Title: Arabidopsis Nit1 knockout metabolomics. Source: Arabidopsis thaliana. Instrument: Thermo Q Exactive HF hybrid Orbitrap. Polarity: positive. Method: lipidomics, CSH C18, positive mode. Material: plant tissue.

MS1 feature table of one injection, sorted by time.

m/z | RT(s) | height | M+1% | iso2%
758.5284 | 257 | 2.0e6 | - | -
792.9475 | 257 | 1.4e6 | - | -
543.4067 | 257 | 1.3e6 | - | -
792.9909 | 257 | 1.1e6 | - | -
153.6222 | 257 | 7.2e5 | - | -
261.2216 | 257 | 6.1e5 | - | -
503.3738 | 258 | 1.2e6 | - | -
489.3576 | 258 | 1.1e6 | - | -
353.2688 | 258 | 8.8e5 | - | -
198.8896 | 258 | 5.4e5 | - | -
757.5242 | 258 | 2.8e6 | - | -
819.5716 | 258 | 2.4e6 | - | -
798.7311 | 258 | 2.4e6 | - | -
786.4646 | 258 | 2.4e6 | - | -
862.6410 | 258 | 2.1e6 | 60 | -
799.7482 | 258 | 1.2e6 | - | -
311.2585 | 258 | 1.2e6 | - | -
304.2134 | 259 | 1.9e6 | - | -
417.3153 | 259 | 1.9e6 | - | -
630.5091 | 259 | 1.8e6 | - | -
143.3728 | 259 | 1.5e6 | - | -
748.5099 | 259 | 1.4e6 | - | -
787.4573 | 259 | 1.1e6 | - | -
846.5864 | 259 | 6.2e5 | - | -
425.8016 | 260 | 4.2e6 | 73 | -
143.3692 | 260 | 1.9e6 | - | -
925.5312 | 260 | 7.6e5 | - | -
767.4850 | 260 | 2.4e6 | - | -
190.6285 | 260 | 2.3e6 | - | -
918.6140 | 260 | 1.8e6 | - | -
190.6340 | 260 | 1.6e6 | - | -
190.8796 | 260 | 1.0e6 | - | -
789.5379 | 260 | 8.4e5 | - | -
143.6203 | 260 | 7.9e5 | - | -
465.2620 | 260 | 7.6e5 | - | -
190.8845 | 260 | 6.7e5 | - | -
186.3725 | 260 | 5.6e5 | - | -
790.5622 | 260 | 3.2e6 | 51 | -
556.4575 | 260 | 1.6e6 | 46 | -
143.8732 | 260 | 9.0e5 | - | -
